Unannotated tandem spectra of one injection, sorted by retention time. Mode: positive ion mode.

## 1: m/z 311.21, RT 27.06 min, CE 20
311.21 999

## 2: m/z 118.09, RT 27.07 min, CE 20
118.09 999

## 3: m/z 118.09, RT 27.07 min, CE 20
118.09 999

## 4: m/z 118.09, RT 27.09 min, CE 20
118.09 999

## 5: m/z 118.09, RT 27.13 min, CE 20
118.09 999

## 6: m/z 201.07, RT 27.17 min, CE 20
137.03 999
119.02 902
101.01 878

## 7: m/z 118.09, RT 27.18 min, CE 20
118.09 999

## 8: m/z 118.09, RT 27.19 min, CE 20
118.09 999

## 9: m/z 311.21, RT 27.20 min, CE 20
311.21 999

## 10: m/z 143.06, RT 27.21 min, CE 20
83.03 999

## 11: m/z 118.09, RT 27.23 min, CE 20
118.09 999

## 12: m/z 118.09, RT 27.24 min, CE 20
118.09 999

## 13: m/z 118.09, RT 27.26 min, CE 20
118.09 999

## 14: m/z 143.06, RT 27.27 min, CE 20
83.03 999

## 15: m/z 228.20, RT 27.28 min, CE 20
95.09 999

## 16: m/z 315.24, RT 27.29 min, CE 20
315.24 999

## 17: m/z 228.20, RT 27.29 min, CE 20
95.09 999
109.11 780
83.09 477

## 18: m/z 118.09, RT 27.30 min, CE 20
118.09 999

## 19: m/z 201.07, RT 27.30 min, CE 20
119.02 999

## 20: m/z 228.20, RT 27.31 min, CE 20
95.09 999
109.11 845
81.07 544
83.09 444

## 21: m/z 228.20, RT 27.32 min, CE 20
95.09 999
81.07 658
109.11 478
67.06 443
97.11 400

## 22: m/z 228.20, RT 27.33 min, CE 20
95.09 999
109.11 430
67.06 339
81.07 288
97.11 284
83.09 239

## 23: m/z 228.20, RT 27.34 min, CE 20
95.09 999
109.11 431
67.06 339
81.07 302
83.09 291
175.15 289

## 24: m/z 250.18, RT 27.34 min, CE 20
250.18 999

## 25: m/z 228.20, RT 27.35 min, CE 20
95.09 999
81.07 809
109.11 476
67.06 306
69.07 298
83.09 298

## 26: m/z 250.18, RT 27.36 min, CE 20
250.18 999

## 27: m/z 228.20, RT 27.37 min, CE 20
95.09 999
109.11 444
67.06 420
81.07 400
69.07 346
83.09 209

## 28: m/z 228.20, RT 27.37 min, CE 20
95.09 999
109.11 659
81.07 496
67.06 421
83.09 417
69.07 238
175.15 204
111.09 196
193.17 189
97.11 161

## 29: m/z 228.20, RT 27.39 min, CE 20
95.09 999
81.07 470
109.11 441
67.06 357
83.09 345
175.15 244
69.07 236
97.11 164
193.17 162

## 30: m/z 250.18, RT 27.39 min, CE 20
250.19 999

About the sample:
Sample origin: Homo sapiens
Mass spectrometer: Bruker Impact II QqTOF
Run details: material: serum; clinical group: compensated NAFLD-related cirrhosis; method: HILIC; SeQuant ZIC-pHILIC Column; Bruker Impact II QqTOF; chromatography: HILIC; SeQuant ZIC-pHILIC Column
Title: Cirrhosis-related metabolomics study
Accession: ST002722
